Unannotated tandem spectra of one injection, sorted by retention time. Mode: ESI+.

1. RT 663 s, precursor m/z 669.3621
135.119:24,143.067:24,150.124:22,150.145:23,151.066:23
158.961:34,175.954:42,226.950:100,237.164:23,242.926:28
243.948:28,249.147:24,265.960:27,272.184:23,283.262:44
300.160:23,311.293:64,312.296:22,319.212:22,342.218:30
362.929:39,370.235:28,401.943:23,598.441:27,605.537:22
651.866:23,667.102:23,667.398:73

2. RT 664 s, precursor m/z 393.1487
147.011:39,147.079:32,149.022:42,158.962:42,167.030:30
174.014:37,190.031:34,196.105:30,222.109:30,226.949:36
250.135:31,252.893:46,325.138:40,352.132:30,390.252:54
390.374:50,391.189:100,391.235:38,391.266:31

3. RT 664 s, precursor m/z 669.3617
44.993:27,157.095:23,158.965:41,166.095:22,169.101:24
209.016:22,215.066:26,226.951:48,283.266:100,311.291:32
312.303:25,323.300:25,361.310:20,362.922:44,363.921:22
400.270:25,441.344:23,484.377:23,601.837:25,605.481:21
640.447:23,665.418:22,665.461:23,666.494:34,666.605:30
666.754:23,667.402:66,667.458:38

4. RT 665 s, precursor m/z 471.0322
116.053:40,129.990:28,155.146:27,165.091:32,172.114:61
173.115:52,185.133:25,187.848:24,203.180:25,222.139:29
226.948:48,265.961:58,270.974:28,286.030:38,311.196:25
318.868:27,337.153:25,384.218:34,398.210:27,405.127:25
426.254:25,427.287:29,431.329:27,433.441:32,468.238:24
469.254:32,469.325:100,469.379:69

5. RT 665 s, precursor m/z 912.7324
226.951:8,494.565:100,495.569:43,496.571:12

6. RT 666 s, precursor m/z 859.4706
132.089:9,199.076:8,226.951:32,227.105:8,235.140:9
238.106:10,294.940:11,301.134:8,315.155:8,318.878:8
413.265:13,427.281:16,438.498:17,439.497:12,441.297:100
442.298:24,443.310:17,455.311:16,469.341:12,475.332:8
494.561:13,495.562:9,498.911:12,559.238:9,584.890:9
709.067:8,787.865:14,788.587:13

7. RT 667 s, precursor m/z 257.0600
120.987:100,184.103:98,184.841:78,239.154:98,255.116:98
255.195:91

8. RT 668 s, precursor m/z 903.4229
107.084:10,158.961:23,226.950:100,241.072:10,252.877:11
260.108:10,294.934:11,335.259:10,362.922:14,441.301:16
461.212:10,469.328:16,482.876:12,494.563:39,496.576:18
499.907:13,566.882:15,607.287:11,628.233:10,634.881:18
635.264:10,702.860:29,767.831:11,769.580:12,770.845:10
838.816:12,878.727:11,901.569:11

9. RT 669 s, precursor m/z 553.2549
209.020:4,226.949:4,273.144:8,441.219:4,497.280:100
498.280:41,499.284:7,509.550:5,550.627:21,551.354:22
551.631:13

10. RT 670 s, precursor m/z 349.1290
150.128:35,160.130:34,218.186:39,266.983:29,304.239:26
306.148:26,311.126:28,315.183:26,346.257:30,347.166:100
347.199:47,347.254:28

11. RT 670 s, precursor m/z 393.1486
105.070:32,117.872:24,134.097:94,135.095:34,149.018:30
150.126:34,158.967:93,168.032:27,175.095:30,189.086:26
199.164:24,222.110:24,226.949:81,265.960:28,267.123:31
315.169:35,320.291:26,322.253:69,323.265:100,324.269:66
333.208:30,353.179:34,384.176:29,390.263:92,390.418:26
391.191:26,391.280:48,391.335:30

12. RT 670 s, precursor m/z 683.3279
150.128:100,151.131:33,157.103:19,158.967:42,165.148:26
170.156:24,175.035:19,181.102:21,184.087:18,224.888:23
226.948:57,240.116:18,251.875:18,266.161:18,275.174:19
326.180:19,369.195:20,457.170:20,471.340:19,476.961:18
607.391:19,613.341:23,613.458:18,643.821:18,663.447:18
679.398:19,681.493:35,681.573:21

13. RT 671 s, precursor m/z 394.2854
129.987:43,134.095:100,137.115:43,158.963:70,226.955:88
243.955:44,250.951:36,282.234:35,290.297:34,322.242:35
322.255:36,323.264:35,325.096:37,329.120:45,337.143:53
339.350:37,369.207:34,391.237:34,392.241:44,392.352:36

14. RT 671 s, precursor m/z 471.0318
116.052:15,136.115:5,172.116:27,173.118:6,184.891:6
197.972:5,205.094:6,218.071:6,220.068:5,226.953:9
262.003:5,265.966:12,301.131:5,307.110:5,312.353:6
314.347:6,319.132:5,329.163:8,363.179:6,375.238:6
388.832:5,432.221:6,441.258:5,468.318:7,468.391:5
468.817:6,469.244:8,469.330:100

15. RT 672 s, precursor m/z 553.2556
130.160:13,161.059:10,215.014:11,226.950:20,227.075:12
235.137:13,254.278:15,267.074:9,274.195:10,283.090:9
298.350:13,299.345:9,337.139:9,447.913:10,465.249:11
497.278:12,498.276:10,498.308:9,499.289:11,520.321:10
533.357:11,539.376:10,543.326:10,550.354:14,550.628:71
550.711:9,551.356:100,551.627:35

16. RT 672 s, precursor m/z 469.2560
54.945:33,116.054:82,122.121:35,129.987:39,132.987:37
172.116:100,173.079:31,174.114:33,180.105:29,191.097:65
200.953:37,226.955:45,265.965:48,286.031:38,314.089:38
329.151:35,337.157:37,351.147:32,377.144:34,381.792:34
425.261:47,427.183:34,427.256:30,466.277:32,466.333:35
466.534:51,466.817:38,467.406:32

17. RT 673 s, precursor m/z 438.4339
173.024:47,187.148:51,226.949:100,233.985:49,240.267:45
287.844:53,300.961:72,302.974:44,305.000:48,321.143:42
329.173:43,343.246:42,355.153:65,371.167:97,374.155:46
383.298:40,413.382:40,420.232:55,435.295:46,436.180:49
436.299:84,436.351:37

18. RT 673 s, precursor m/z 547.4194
111.043:62,123.104:58,134.061:50,136.110:75,150.121:50
165.078:52,182.895:63,243.932:58,268.296:50,269.300:50
343.132:64,347.198:52,396.893:52,409.874:51,413.204:62
444.364:51,469.343:60,479.345:100,479.388:54,481.253:99
483.379:52,501.207:57,508.540:57,529.521:54,532.561:52
545.209:51,545.484:65,545.549:57

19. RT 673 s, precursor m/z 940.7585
158.966:12,226.953:20,227.963:7,265.966:8,271.174:6
285.196:6,294.942:9,322.256:6,362.926:8,373.078:7
398.925:6,494.565:100,495.565:48,508.329:6,509.597:6
514.355:6,539.329:6,605.901:11,634.869:10,657.455:5
664.823:8,708.966:6,709.449:5,736.830:6,742.773:6
806.611:6,833.525:6,937.651:10

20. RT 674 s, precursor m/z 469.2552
128.144:28,129.984:28,158.961:26,172.117:100,188.984:30
200.946:27,203.069:29,211.020:26,215.092:28,226.951:29
234.039:31,265.961:90,268.001:30,268.026:59,311.171:28
312.072:28,330.170:30,400.194:27,427.277:27,466.266:32
466.325:36,466.540:77,466.823:30,467.175:34,467.270:36
467.300:32,467.368:31,467.540:39

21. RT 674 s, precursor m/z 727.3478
136.117:30,149.057:34,151.071:31,158.964:42,172.111:29
215.104:34,226.945:53,228.152:38,252.873:60,261.110:31
311.013:34,321.181:37,329.241:30,343.131:36,416.235:34
424.255:31,434.784:35,441.332:34,625.413:37,642.438:33
660.807:30,661.490:29,670.968:31,684.260:40,685.433:100
686.451:40,725.514:38,725.548:47

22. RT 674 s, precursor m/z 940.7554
116.067:5,175.113:5,197.971:5,226.951:25,228.956:5
243.951:6,325.159:6,355.181:6,362.922:7,379.918:5
385.182:5,417.340:5,420.187:5,430.911:5,441.286:5
469.327:5,491.515:5,494.564:100,495.564:35,496.568:5
508.270:5,508.575:6,558.927:5,586.243:5,634.867:5
838.852:5,854.056:5,938.716:5

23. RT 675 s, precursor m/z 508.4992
131.083:12,144.076:10,155.064:10,201.024:11,250.182:10
261.185:10,270.307:12,285.297:20,310.818:10,318.009:13
333.361:11,341.354:10,369.887:10,371.167:10,405.122:10
437.240:20,441.298:70,442.303:16,443.311:21,469.278:12
469.331:100,470.336:28,471.114:10,499.343:11,505.345:28
506.237:16,506.394:10,506.558:14

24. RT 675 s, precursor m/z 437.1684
149.028:23,153.167:34,173.016:20,184.890:24,192.108:23
196.175:23,215.253:21,249.179:26,252.884:21,270.981:24
303.019:21,310.131:23,319.252:22,320.863:26,349.156:21
350.190:23,371.165:100,372.210:21,397.036:21,403.270:26
420.351:23,434.207:25,434.294:48,435.047:23,435.109:23
435.220:23,435.290:75,435.343:23

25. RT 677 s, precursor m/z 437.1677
116.050:42,122.095:18,148.000:21,148.020:16,149.024:22
151.025:15,158.964:18,163.035:20,165.015:19,175.038:17
184.885:18,187.154:22,214.250:17,227.198:17,232.979:20
239.146:20,247.063:17,285.899:17,290.145:16,300.962:16
369.172:19,371.172:20,374.273:32,376.276:20,399.196:17
434.288:100,435.224:27,435.285:39

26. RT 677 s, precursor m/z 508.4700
124.115:26,127.032:25,130.159:32,158.979:24,175.109:25
200.061:25,225.121:24,256.261:40,260.886:28,272.297:24
284.291:51,284.992:25,348.260:26,357.140:28,372.825:26
374.210:27,437.238:25,439.141:24,441.300:37,464.866:24
469.327:100,470.328:55,489.520:25,492.545:24,505.141:24
505.325:34,506.339:25,506.569:34

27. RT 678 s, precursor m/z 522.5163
104.028:33,122.116:29,141.169:29,149.130:35,150.130:35
223.095:35,228.098:32,232.134:32,254.284:32,270.315:71
298.352:31,300.975:36,320.856:55,371.162:34,441.300:42
442.318:34,455.306:36,456.312:67,486.286:37,488.335:36
492.548:47,518.831:33,519.320:29,519.408:29,519.560:64
520.297:42,520.339:34,520.570:100

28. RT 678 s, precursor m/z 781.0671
158.963:36,226.954:100,231.162:40,265.964:44,266.998:31
275.124:36,281.044:44,283.045:53,305.177:38,357.071:61
362.922:67,370.280:32,371.114:69,373.109:35,379.303:36
434.116:36,436.246:40,442.297:36,504.321:39,507.109:31
569.325:32,573.401:35,578.458:36,583.774:44,643.547:38
648.914:46,710.524:32,779.508:45

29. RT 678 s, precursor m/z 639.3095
119.087:15,122.093:17,129.986:16,150.130:15,158.962:33
167.014:15,185.045:15,199.101:17,219.062:19,219.098:16
220.106:16,226.952:20,283.261:29,311.294:100,312.291:22
347.257:15,357.207:20,362.927:15,431.359:16,446.282:17
517.359:16,555.279:15,569.317:15,570.336:16,635.504:19
636.402:16,636.594:19,637.381:20

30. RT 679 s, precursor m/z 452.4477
125.058:47,136.122:57,165.134:65,187.036:43,226.949:48
315.186:53,317.908:43,378.377:59,381.204:49,385.182:52
393.201:41,393.435:56,395.162:64,410.458:73,413.268:94
413.333:61,414.268:52,435.322:31,449.296:100,450.218:46
450.307:49,450.362:41

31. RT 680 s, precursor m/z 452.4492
129.989:72,149.028:58,189.009:61,284.232:59,289.981:75
300.271:67,315.168:88,317.926:73,320.864:89,329.093:78
365.114:70,371.158:70,383.080:61,385.177:78,393.206:59
413.265:55,417.263:56,436.487:61,449.260:100,449.306:52
450.467:64

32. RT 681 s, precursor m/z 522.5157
108.088:29,133.100:23,184.882:24,210.117:28,216.927:54
261.146:34,268.307:27,270.318:49,271.309:28,271.332:23
275.171:24,282.312:28,308.811:31,353.239:23,365.119:24
385.183:28,388.847:22,389.851:22,442.298:24,443.388:25
455.198:22,455.315:47,465.513:23,479.347:28,504.103:36
519.393:23,520.434:100,520.575:70

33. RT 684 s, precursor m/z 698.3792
97.103:13,158.969:16,173.158:19,189.138:13,219.122:12
226.953:100,279.213:11,283.264:12,285.079:12,290.080:12
295.984:10,296.141:10,311.293:28,343.221:11,363.934:15
427.287:11,430.915:46,500.901:10,530.837:11,537.912:11
559.917:15,563.256:10,566.888:19,605.926:12,626.420:11
695.476:16,695.608:12,696.489:12

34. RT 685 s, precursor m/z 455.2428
144.104:12,150.128:13,177.054:16,251.013:15,254.995:18
256.302:18,269.208:17,273.094:18,291.155:12,315.158:14
316.021:12,339.320:16,358.336:11,371.166:12,388.184:12
407.328:12,413.204:13,413.273:40,414.131:15,414.264:17
451.714:12,452.519:100,453.200:10,453.268:18,453.301:12
453.370:9,453.418:13,453.521:53

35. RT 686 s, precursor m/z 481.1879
120.982:9,123.117:9,130.155:10,141.131:13,158.966:10
171.009:9,184.884:10,188.069:14,242.288:12,279.232:9
285.300:9,312.187:10,371.147:9,411.099:9,413.281:10
417.190:11,433.300:10,438.348:10,441.294:100,442.301:25
443.299:8,453.403:10,462.494:10,465.976:10,478.297:7
479.233:12,479.319:8,479.372:10

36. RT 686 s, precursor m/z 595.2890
120.995:50,127.038:52,143.915:51,217.099:48,223.098:52
226.948:55,255.316:50,257.148:48,261.226:50,280.131:47
294.188:59,322.167:49,322.971:50,341.207:51,351.158:53
355.074:50,362.922:76,366.309:48,374.016:60,443.345:78
457.825:47,492.537:60,515.235:50,525.291:89,530.831:62
581.459:56,592.366:48,593.350:100

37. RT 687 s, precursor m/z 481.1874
137.061:16,226.955:15,243.023:13,270.283:16,282.316:19
320.166:20,321.124:14,349.177:16,363.678:16,413.241:21
413.273:25,415.274:14,418.305:19,441.300:100,442.304:44
443.304:22,450.057:17,474.304:16,478.333:17,478.547:19
479.243:32,479.339:12,479.388:22

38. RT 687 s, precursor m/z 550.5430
107.970:21,130.159:40,136.115:20,150.121:21,171.063:20
195.142:21,215.025:30,226.951:48,254.284:20,255.294:19
258.314:19,265.969:25,271.089:19,282.320:23,298.343:19
385.245:23,403.221:21,465.231:19,481.264:61,492.548:29
507.320:21,508.545:100,509.548:42,518.846:22,535.495:25
546.762:21,547.451:29,547.595:20

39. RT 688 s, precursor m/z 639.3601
119.083:41,161.129:22,283.261:75,285.189:22,293.184:22
301.216:21,311.291:40,319.223:27,353.207:72,354.211:33
355.223:20,367.221:29,427.314:28,469.325:54,487.336:26
488.342:25,493.542:23,507.140:22,513.244:21,547.411:70
569.311:34,581.411:26,607.434:100,608.439:37,609.435:31
621.445:48,622.453:28,636.389:22

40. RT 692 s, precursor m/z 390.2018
125.056:88,149.023:54,165.045:81,167.035:88,175.126:63
177.110:93,199.180:81,204.094:70,226.967:77,252.867:75
253.067:77,256.966:88,263.153:67,273.133:75,281.194:61
298.803:65,320.953:72,349.173:75,351.162:77,367.971:67
371.223:82,387.223:95,387.277:49,387.309:68,388.195:91
388.226:82,388.302:100,388.388:56

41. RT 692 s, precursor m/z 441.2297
111.041:24,182.099:30,217.104:30,226.951:46,230.941:23
273.054:51,299.023:23,305.155:30,306.899:31,310.346:24
315.168:38,318.210:24,344.788:25,355.208:27,371.164:87
372.167:28,376.235:24,398.797:30,399.194:24,403.304:24
404.376:28,438.235:100,438.499:71,438.772:27,439.235:58
439.307:28,439.471:55,439.508:61

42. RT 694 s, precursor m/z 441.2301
98.030:26,130.157:25,143.009:27,158.969:31,171.008:29
173.118:29,184.881:27,308.911:26,315.104:54,315.157:35
357.168:30,363.936:32,371.162:37,372.165:59,372.985:30
375.217:29,389.168:28,395.209:31,397.189:27,438.233:51
438.490:52,439.131:29,439.246:25,439.283:82,439.340:34
439.381:28,439.471:44,439.509:100

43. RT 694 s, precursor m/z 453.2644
171.105:21,172.119:30,175.032:22,182.895:23,187.035:100
187.060:25,189.087:41,204.990:31,209.079:21,216.918:29
268.050:23,273.091:27,274.925:22,280.117:34,296.328:21
301.962:22,304.989:34,309.352:22,316.073:22,318.999:21
357.176:25,373.204:25,413.261:31,414.270:23,423.276:24
449.166:24,451.223:39,451.356:36

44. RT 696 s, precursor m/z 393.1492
137.131:35,145.961:35,147.980:46,149.021:39,158.962:84
167.030:37,172.120:48,206.140:53,222.103:38,226.952:100
235.127:39,235.167:45,249.009:62,254.871:36,255.930:39
263.163:34,322.202:39,330.130:45,331.219:34,344.267:59
353.115:52,354.230:36,359.327:35,377.170:39,390.254:97
391.157:34,391.215:36,391.251:39

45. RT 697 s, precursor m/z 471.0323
116.052:19,172.115:46,174.113:17,189.014:16,191.058:15
191.077:22,200.953:18,210.110:22,215.022:18,215.136:17
218.000:17,265.891:25,265.962:44,268.858:22,305.121:15
337.851:18,357.244:20,369.339:17,395.162:17,429.390:15
431.330:17,444.258:23,455.396:17,467.769:21,468.294:18
468.815:19,469.323:100,469.370:34

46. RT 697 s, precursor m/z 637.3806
131.160:20,135.111:17,150.123:17,158.963:58,189.135:17
226.951:100,227.167:19,243.153:19,249.232:19,283.263:28
284.276:25,311.296:34,333.952:18,339.202:17,362.923:64
369.221:19,381.096:17,413.325:17,430.911:58,469.281:19
469.936:17,482.379:18,498.901:27,555.558:20,570.322:27
591.656:19,634.463:31,635.424:20

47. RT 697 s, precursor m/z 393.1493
149.025:36,158.979:35,172.115:26,188.142:33,205.192:49
226.953:66,230.198:36,319.212:30,326.078:32,329.241:35
332.227:34,346.794:38,353.182:38,390.194:39,390.268:100
391.184:56,391.243:44

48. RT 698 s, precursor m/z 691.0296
129.991:21,173.084:18,216.929:18,226.046:18,226.954:100
228.039:17,265.963:36,271.073:17,294.947:20,299.063:20
311.290:18,346.739:25,358.082:17,371.095:19,412.186:17
420.879:17,423.396:17,430.111:17,492.545:18,513.007:22
625.485:22,682.539:21,687.448:18,688.190:24,688.390:21
689.175:38,689.444:23,689.518:43

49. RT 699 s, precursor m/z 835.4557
158.965:12,198.939:10,226.952:100,243.945:10,245.006:10
267.201:12,294.948:12,325.174:10,329.260:10,333.044:12
362.926:15,421.253:10,430.912:20,455.307:12,469.342:10
498.904:16,521.279:13,531.322:10,561.334:10,566.817:10
566.889:18,634.873:17,702.867:14,702.901:26,770.842:16
771.504:16,832.598:11,833.577:11

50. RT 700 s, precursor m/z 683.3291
93.068:35,149.045:36,150.127:100,155.069:35,176.155:44
223.064:53,225.045:36,226.048:38,226.950:94,246.157:35
249.141:39,321.953:47,342.012:54,343.019:39,347.885:37
355.067:74,356.068:52,357.065:35,363.922:37,371.101:84
372.098:56,382.341:39,429.082:83,431.102:44,531.231:36
680.524:46,681.419:40,681.468:57

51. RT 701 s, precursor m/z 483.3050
128.990:9,158.966:10,174.156:10,194.085:9,197.977:9
205.085:45,206.092:17,217.114:10,229.137:8,241.122:9
254.281:9,259.015:9,265.960:7,311.288:7,315.186:9
342.259:7,348.260:7,351.077:7,371.166:8,415.274:8
439.248:9,441.297:55,441.838:7,442.303:26,443.295:10
481.262:100,481.475:7,481.561:7

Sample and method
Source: Cyanobacteria
Instrument: maXis
Preparation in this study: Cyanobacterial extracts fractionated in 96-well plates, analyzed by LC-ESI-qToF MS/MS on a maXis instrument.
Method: LC-ESI-qToF MS/MS, maXis
Study: Cyanobacteria
